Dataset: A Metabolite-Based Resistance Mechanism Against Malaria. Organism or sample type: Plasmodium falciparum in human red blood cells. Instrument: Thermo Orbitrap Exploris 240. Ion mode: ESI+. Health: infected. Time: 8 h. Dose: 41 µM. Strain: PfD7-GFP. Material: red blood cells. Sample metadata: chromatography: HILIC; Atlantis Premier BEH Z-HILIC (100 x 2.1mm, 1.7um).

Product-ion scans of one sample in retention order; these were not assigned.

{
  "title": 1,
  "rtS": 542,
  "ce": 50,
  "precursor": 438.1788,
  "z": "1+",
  "peakList": [[176.0407,999],[134.0191,376],[57.0430,112],[115.1246,101]]
}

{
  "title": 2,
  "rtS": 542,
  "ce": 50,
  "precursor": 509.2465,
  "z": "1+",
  "peakList": [[247.1092,999],[63.9939,353],[127.0617,338],[60.0407,289]]
}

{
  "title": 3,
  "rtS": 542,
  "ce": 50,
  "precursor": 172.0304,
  "peakList": [[40.9613,999],[126.1014,269],[73.9342,265],[94.9751,245],[64.9526,245],[109.1012,241]]
}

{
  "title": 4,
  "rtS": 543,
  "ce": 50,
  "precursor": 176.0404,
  "peakList": [[134.0188,999],[176.0406,435],[86.9928,319],[158.0307,227],[62.9817,105],[95.1101,81],[143.0069,76]]
}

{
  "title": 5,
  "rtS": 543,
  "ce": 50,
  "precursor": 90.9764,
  "peakList": [[44.0495,999],[45.0528,985],[51.3529,747],[72.4245,698],[73.5678,673],[70.4854,628]]
}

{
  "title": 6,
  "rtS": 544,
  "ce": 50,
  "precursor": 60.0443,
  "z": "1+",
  "peakList": [[60.0443,999],[43.0178,331],[42.0339,24]]
}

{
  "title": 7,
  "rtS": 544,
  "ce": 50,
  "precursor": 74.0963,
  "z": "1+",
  "peakList": [[74.0963,999],[46.0650,100]]
}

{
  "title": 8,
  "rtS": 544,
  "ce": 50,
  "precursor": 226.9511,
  "peakList": [[90.9766,999],[172.5272,198],[90.7813,163],[52.1543,163]]
}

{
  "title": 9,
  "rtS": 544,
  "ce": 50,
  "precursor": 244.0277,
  "peakList": [[134.0189,999],[176.0405,833],[104.1040,383],[87.3536,318]]
}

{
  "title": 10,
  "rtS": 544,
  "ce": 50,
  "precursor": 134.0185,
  "peakList": [[92.0589,999],[44.0495,751],[72.0809,305],[134.0189,206]]
}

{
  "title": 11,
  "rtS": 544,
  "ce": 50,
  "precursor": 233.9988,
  "peakList": [[124.6527,999],[50.8583,986],[118.3163,896],[142.1056,853]]
}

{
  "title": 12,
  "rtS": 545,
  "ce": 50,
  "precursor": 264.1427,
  "peakList": [[133.0796,999],[187.3049,920],[90.0557,738]]
}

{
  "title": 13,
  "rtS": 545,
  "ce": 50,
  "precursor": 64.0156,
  "peakList": [[49.3967,999],[45.1020,784]]
}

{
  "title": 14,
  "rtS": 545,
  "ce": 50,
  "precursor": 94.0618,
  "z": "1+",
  "peakList": [[47.0532,999],[94.0650,163],[54.1533,86],[73.9668,80],[56.2635,72],[74.6047,67]]
}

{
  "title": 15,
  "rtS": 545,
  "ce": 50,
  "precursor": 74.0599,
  "peakList": [[46.0650,999],[74.0600,101]]
}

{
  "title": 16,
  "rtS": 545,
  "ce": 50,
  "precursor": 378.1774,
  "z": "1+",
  "peakList": [[247.1074,999],[69.9251,437],[280.1222,435],[288.8306,407]]
}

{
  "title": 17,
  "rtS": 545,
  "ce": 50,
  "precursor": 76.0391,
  "peakList": [[47.6306,999]]
}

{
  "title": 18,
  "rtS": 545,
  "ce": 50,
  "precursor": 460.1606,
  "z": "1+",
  "peakList": [[176.0406,999],[95.0277,870],[74.4660,816],[64.6833,809],[76.6283,744]]
}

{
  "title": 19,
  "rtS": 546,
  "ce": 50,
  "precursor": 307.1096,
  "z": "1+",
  "peakList": [[176.0404,999],[134.0188,563],[50.0787,199],[102.9019,197]]
}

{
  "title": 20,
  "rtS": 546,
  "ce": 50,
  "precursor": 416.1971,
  "peakList": [[170.9799,999],[379.7111,977],[279.1110,939],[316.7982,912],[50.9942,847]]
}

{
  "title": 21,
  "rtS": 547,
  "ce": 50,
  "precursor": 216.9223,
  "peakList": [[80.9480,999],[70.0650,640],[81.9373,353]]
}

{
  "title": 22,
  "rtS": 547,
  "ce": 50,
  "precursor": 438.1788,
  "peakList": [[66.7552,999],[96.5057,892],[238.1303,886],[245.8641,875],[52.5550,838]]
}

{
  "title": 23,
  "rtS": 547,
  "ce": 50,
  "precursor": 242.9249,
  "peakList": [[190.1321,999],[51.5190,882],[194.0263,717]]
}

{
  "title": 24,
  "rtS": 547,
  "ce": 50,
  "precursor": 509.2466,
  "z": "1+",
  "peakList": [[444.6841,999],[68.7410,990],[55.5484,951]]
}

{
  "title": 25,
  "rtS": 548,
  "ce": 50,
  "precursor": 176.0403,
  "peakList": [[134.0180,999],[176.0408,948],[68.0575,904],[90.2074,831],[60.2266,782],[49.1314,760]]
}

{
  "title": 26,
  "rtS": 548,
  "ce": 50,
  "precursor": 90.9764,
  "peakList": [[45.0526,999],[50.0461,685],[89.3183,683]]
}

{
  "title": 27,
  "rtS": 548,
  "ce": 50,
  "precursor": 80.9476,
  "peakList": [[51.0371,999],[43.2320,949],[76.9715,873]]
}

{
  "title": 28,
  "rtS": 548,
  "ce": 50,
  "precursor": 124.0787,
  "peakList": [[77.0700,999],[59.0594,689],[106.0689,255]]
}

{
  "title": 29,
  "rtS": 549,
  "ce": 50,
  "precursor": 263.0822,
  "peakList": [[263.0793,999],[64.9487,694],[83.1443,647],[138.6142,641]]
}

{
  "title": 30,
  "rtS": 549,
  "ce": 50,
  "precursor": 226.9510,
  "peakList": [[90.9769,999],[211.9087,288],[83.6203,268],[112.5358,265],[137.7764,243]]
}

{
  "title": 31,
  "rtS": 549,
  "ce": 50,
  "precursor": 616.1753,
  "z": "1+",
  "peakList": [[616.1735,999],[498.1492,778],[557.1611,707],[497.1427,339],[465.1775,140],[589.1055,132],[594.1349,115]]
}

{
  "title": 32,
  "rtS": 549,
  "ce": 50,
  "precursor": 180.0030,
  "peakList": [[54.7326,999],[94.5967,998],[84.8949,855],[85.1226,852],[86.3845,840]]
}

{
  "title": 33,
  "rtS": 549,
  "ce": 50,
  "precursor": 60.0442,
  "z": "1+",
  "peakList": [[60.0443,999],[43.0178,382],[42.0337,18],[43.2092,16]]
}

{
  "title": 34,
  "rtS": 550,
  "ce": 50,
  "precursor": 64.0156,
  "peakList": [[55.4576,999],[41.0275,875]]
}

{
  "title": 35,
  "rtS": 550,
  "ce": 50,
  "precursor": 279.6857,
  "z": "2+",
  "peakList": [[279.6856,999],[441.6654,359],[154.9735,334],[70.5930,332],[82.1986,331]]
}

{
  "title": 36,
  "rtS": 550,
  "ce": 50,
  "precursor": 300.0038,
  "peakList": [[164.0298,999],[246.4454,326],[246.6628,314],[83.4344,294],[171.2570,285],[89.7786,278],[66.1841,271],[141.1146,263],[82.9799,256]]
}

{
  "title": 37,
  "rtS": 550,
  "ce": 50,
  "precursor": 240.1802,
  "peakList": [[92.1323,999],[57.3057,995],[134.0533,953],[78.7412,900],[55.3454,782]]
}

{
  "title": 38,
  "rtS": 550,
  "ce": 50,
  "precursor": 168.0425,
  "peakList": [[62.9817,999],[122.0098,733],[63.9522,438],[70.9523,428],[58.9500,411]]
}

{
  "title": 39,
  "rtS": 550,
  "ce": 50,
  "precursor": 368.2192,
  "peakList": [[279.3517,999],[55.1846,935],[106.5742,935],[60.4756,900],[158.0804,861],[56.6059,833],[272.4082,782],[63.1724,770],[69.2962,756]]
}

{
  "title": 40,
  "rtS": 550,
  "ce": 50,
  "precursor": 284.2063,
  "peakList": [[171.7878,999],[206.0838,910],[101.1307,872],[80.0648,860]]
}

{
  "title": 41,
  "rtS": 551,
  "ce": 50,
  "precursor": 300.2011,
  "peakList": [[164.0295,999],[120.0030,503],[62.9820,500],[60.9025,270]]
}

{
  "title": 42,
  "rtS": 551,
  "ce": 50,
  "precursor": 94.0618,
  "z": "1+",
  "peakList": [[47.0532,999],[94.0652,624],[49.0228,254],[79.3635,252],[51.5290,239],[69.6841,231]]
}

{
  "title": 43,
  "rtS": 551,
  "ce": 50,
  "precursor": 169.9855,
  "peakList": [[152.6415,999],[137.2305,819],[111.8052,814],[117.1581,810],[114.1138,772]]
}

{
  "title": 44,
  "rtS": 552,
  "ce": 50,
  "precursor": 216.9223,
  "peakList": [[70.0653,999],[80.9479,400],[215.0944,307],[58.0203,267],[130.9574,243]]
}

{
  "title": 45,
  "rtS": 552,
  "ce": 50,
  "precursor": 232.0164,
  "peakList": [[164.0299,999],[120.0032,862],[51.5246,712],[50.1138,699],[64.4649,620],[62.1027,619],[188.2387,572]]
}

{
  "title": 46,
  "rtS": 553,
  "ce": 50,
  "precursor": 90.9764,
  "peakList": [[45.0529,999],[45.1220,810],[40.5801,794],[62.0895,779],[63.7057,757],[42.0538,734],[44.1293,713]]
}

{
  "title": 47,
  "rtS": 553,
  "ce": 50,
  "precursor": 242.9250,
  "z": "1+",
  "peakList": [[236.1510,999],[83.4198,899],[107.3246,815],[52.9458,792],[51.9182,787]]
}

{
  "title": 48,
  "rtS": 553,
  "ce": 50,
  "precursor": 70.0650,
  "peakList": [[70.0652,999],[40.1180,151]]
}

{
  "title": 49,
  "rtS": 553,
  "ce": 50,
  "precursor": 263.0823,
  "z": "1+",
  "peakList": [[263.0793,999],[85.4276,794],[246.5508,743],[116.4252,698],[245.0648,693],[145.9409,684],[67.1250,654],[256.4126,636]]
}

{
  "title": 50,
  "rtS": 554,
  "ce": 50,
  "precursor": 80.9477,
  "peakList": [[80.9481,999],[64.3802,813]]
}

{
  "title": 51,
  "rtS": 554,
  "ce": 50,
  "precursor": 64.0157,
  "peakList": [[55.5853,999],[61.5414,902],[48.0450,824]]
}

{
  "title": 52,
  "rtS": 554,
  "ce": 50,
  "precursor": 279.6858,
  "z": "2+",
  "peakList": [[279.6873,999],[206.1520,332],[183.1500,169],[120.0798,162],[465.0559,154],[168.4984,154],[77.6416,143]]
}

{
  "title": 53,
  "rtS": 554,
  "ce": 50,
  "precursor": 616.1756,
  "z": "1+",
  "peakList": [[616.1794,999],[498.1451,814],[557.1646,763],[497.1429,585],[483.1273,177],[93.8573,135],[230.7378,127],[338.7590,108]]
}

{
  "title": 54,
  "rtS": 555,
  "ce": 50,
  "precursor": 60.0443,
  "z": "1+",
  "peakList": [[60.0443,999],[43.0178,398],[42.0337,20]]
}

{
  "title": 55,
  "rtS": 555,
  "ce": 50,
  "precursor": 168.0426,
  "peakList": [[62.9817,999],[103.9416,453],[120.1580,434]]
}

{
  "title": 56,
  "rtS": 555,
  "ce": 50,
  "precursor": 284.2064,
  "peakList": [[53.0323,999],[82.6527,990],[231.8524,961],[57.9143,921]]
}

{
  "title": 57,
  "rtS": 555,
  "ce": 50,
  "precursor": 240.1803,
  "peakList": [[125.1611,999],[213.1269,937],[68.0821,925],[90.0118,880]]
}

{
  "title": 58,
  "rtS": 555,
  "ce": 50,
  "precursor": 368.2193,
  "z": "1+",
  "peakList": [[78.9041,999],[60.5663,906],[295.0432,900],[94.8755,800]]
}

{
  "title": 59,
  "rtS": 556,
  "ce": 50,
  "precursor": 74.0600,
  "peakList": [[46.0650,999],[74.0601,94]]
}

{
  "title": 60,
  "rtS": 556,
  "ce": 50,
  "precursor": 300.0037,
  "peakList": [[164.0296,999],[89.0596,747],[239.2853,616],[62.9818,613],[188.8976,603]]
}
